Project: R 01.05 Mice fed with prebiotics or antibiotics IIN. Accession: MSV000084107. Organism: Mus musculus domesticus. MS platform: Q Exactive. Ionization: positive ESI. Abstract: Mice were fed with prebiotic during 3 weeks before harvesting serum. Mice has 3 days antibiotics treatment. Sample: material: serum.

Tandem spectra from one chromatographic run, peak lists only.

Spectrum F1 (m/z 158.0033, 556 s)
55.935, 6
58.066, 4
64.064, 2
74.939, 2
78.998, 14
85.066, 2
89.071, 2
97.008, 66
106.117, 2
106.993, 48
112.076, 4
112.112, 2
120.024, 10
125.003, 100
130.008, 15
138.072, 3
148.019, 15

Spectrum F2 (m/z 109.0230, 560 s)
67.055, 100
68.050, 54
72.938, 44
79.055, 32
82.066, 36
87.005, 39

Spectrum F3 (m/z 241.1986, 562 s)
75.027, 34
93.037, 100
115.058, 5
116.053, 24
116.894, 3
200.202, 6
241.199, 29

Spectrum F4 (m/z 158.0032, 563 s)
53.040, 2
55.935, 4
57.071, 4
58.066, 3
68.935, 3
70.066, 2
77.075, 2
78.998, 12
86.967, 2
95.050, 3
97.008, 61
106.993, 43
112.113, 4
117.960, 2
120.024, 9
125.003, 100
130.008, 17
130.066, 4
141.019, 7
148.019, 19
158.003, 3

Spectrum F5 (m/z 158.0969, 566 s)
53.040, 2
55.935, 6
56.050, 2
58.066, 3
60.987, 2
70.066, 2
76.934, 2
78.998, 11
97.008, 54
102.056, 2
106.993, 40
112.113, 2
113.023, 2
120.024, 8
125.003, 79
130.009, 10
141.019, 7
143.040, 2
148.019, 17
158.097, 100

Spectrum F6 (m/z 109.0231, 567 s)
67.055, 71
68.050, 100
70.943, 49
72.938, 59
87.005, 39
90.888, 38
102.947, 32

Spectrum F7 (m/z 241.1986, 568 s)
57.071, 4
67.055, 4
69.071, 5
75.027, 38
93.037, 100
115.058, 7
116.053, 19
145.988, 3
169.001, 3
175.985, 4
200.201, 6
241.199, 21

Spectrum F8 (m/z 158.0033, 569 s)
55.935, 7
58.066, 3
70.066, 4
76.934, 2
78.998, 11
86.097, 3
97.008, 74
106.993, 47
112.076, 5
112.113, 3
120.024, 7
125.003, 100
130.008, 13
130.066, 4
141.019, 5
148.019, 18
158.003, 4

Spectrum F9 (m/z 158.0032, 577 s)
55.935, 4
57.071, 3
58.066, 4
66.956, 2
66.959, 2
68.042, 3
78.998, 16
83.009, 2
97.008, 65
102.092, 2
106.993, 51
112.076, 3
112.113, 4
117.961, 3
120.024, 13
125.003, 100
130.009, 15
141.019, 4
148.019, 18
158.003, 3

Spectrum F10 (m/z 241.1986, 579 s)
57.071, 3
68.903, 3
69.071, 3
75.027, 43
93.037, 100
95.086, 4
116.053, 25
146.169, 3
200.201, 7
241.198, 30

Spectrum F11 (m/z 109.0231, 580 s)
67.055, 100
68.050, 54
70.943, 48
72.938, 78
87.005, 80
90.948, 70

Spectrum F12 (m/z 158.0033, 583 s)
55.935, 5
78.998, 17
84.081, 2
88.983, 3
95.086, 4
97.008, 69
106.993, 47
112.076, 6
120.024, 8
125.003, 100
130.008, 14
130.065, 3
141.019, 7
148.019, 13

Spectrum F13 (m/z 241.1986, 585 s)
52.063, 3
62.991, 3
75.027, 40
93.037, 100
115.058, 7
116.053, 18
140.014, 3
200.202, 6
209.880, 3
241.198, 26

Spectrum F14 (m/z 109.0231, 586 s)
52.932, 35
67.055, 100
68.050, 75
72.938, 84
81.071, 50
97.058, 36

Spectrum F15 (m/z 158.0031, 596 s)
58.066, 4
60.954, 2
78.998, 14
95.086, 3
97.008, 71
106.993, 46
107.120, 2
112.113, 4
117.960, 3
118.075, 3
120.024, 10
125.003, 100
130.009, 14
141.019, 4
148.018, 18
158.004, 3

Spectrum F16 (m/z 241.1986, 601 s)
55.055, 3
57.071, 3
75.027, 41
81.071, 3
93.037, 100
115.058, 7
116.053, 22
200.201, 7
241.199, 31

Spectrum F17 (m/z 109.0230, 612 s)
59.919, 30
67.055, 100
68.051, 78
70.943, 29
72.938, 38
87.005, 40
90.948, 27

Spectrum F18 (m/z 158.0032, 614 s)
53.039, 3
55.935, 4
56.050, 3
76.934, 5
78.998, 15
95.086, 3
97.008, 73
106.993, 57
112.076, 5
112.112, 4
117.960, 5
120.024, 12
125.003, 100
130.009, 16
131.081, 4
135.970, 3
141.019, 5
148.019, 24

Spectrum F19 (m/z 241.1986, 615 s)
57.071, 4
75.027, 46
77.043, 3
93.037, 100
115.058, 6
116.053, 17
200.202, 6
213.836, 3
241.198, 31

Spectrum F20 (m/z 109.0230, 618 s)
50.074, 43
67.055, 63
68.050, 73
72.938, 100
87.005, 72
90.949, 70

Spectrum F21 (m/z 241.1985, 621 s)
52.953, 2
55.055, 3
75.027, 37
93.037, 100
95.868, 3
115.058, 4
116.053, 19
143.147, 2
198.958, 3
200.202, 5
241.198, 21

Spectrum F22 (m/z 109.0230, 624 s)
52.015, 39
67.055, 100
68.050, 76
72.938, 78
81.071, 38
87.005, 70
90.948, 38

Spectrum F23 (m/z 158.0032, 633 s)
56.050, 5
69.071, 4
76.934, 6
78.998, 20
97.008, 73
102.092, 5
106.993, 42
112.112, 5
120.024, 12
125.003, 100
130.009, 20
135.971, 4
141.018, 7
148.019, 20
158.003, 4

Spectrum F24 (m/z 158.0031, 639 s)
55.935, 7
58.066, 4
78.998, 18
86.097, 5
95.953, 3
97.008, 72
106.993, 52
110.856, 3
112.076, 7
115.964, 4
117.960, 4
120.024, 8
125.003, 100
130.008, 16
141.019, 9
148.019, 21

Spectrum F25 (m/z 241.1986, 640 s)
57.071, 6
62.991, 3
75.027, 43
93.037, 100
95.086, 3
115.058, 7
116.053, 19
142.110, 2
200.201, 21
241.199, 26

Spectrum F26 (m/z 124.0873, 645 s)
96.045, 10
112.040, 35
124.087, 100

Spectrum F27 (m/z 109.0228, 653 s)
67.055, 100
68.050, 81
72.938, 55
87.005, 32
93.048, 29
98.116, 27

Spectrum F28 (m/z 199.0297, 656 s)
55.055, 2
55.935, 20
69.071, 2
72.045, 3
74.097, 47
78.998, 13
83.086, 3
88.969, 3
90.949, 2
97.008, 36
100.076, 11
106.993, 63
107.951, 2
120.024, 4
123.912, 2
125.003, 100
128.951, 13
130.008, 14
135.946, 4
146.962, 8
148.019, 17
153.956, 2
158.003, 56
158.962, 8
171.036, 2
176.014, 27
176.971, 3
199.030, 3

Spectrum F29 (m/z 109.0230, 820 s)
55.935, 40
67.055, 40
68.050, 100
72.938, 95
87.005, 64
88.960, 32
90.948, 43
91.959, 37

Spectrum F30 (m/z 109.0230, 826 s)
54.051, 42
68.050, 100
72.938, 69

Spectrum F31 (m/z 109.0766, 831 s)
68.050, 4
72.938, 3
87.005, 4
104.063, 2
109.077, 100

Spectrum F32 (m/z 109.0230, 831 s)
55.953, 35
68.050, 100
72.938, 64
87.005, 51

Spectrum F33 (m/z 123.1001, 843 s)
82.074, 1
83.061, 2
123.100, 100

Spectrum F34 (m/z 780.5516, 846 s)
55.055, 20
56.050, 5
57.071, 24
67.055, 51
69.071, 10
71.074, 25
71.086, 17
79.056, 5
81.071, 30
83.086, 9
85.102, 7
86.097, 100
95.086, 24
109.102, 13
125.000, 10
127.164, 4
138.133, 4
146.982, 85
184.073, 20
245.947, 5
554.505, 5
597.487, 6
780.550, 68

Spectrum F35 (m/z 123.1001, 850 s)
67.005, 1
79.055, 1
80.050, 1
82.066, 1
83.061, 2
108.076, 1
123.100, 100

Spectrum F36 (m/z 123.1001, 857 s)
81.071, 1
82.066, 1
83.061, 3
123.100, 100

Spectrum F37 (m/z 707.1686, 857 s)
73.048, 4
86.097, 8
91.058, 10
184.074, 12
226.043, 5
254.913, 6
281.228, 5
291.868, 5
447.034, 5
615.601, 5
707.169, 100

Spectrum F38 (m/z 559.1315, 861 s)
83.080, 2
86.871, 3
223.240, 3
355.913, 3
559.132, 100

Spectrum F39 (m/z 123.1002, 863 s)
80.058, 1
82.053, 2
83.061, 3
108.077, 1
115.937, 1
123.100, 100

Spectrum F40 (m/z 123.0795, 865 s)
68.547, 100
83.061, 77
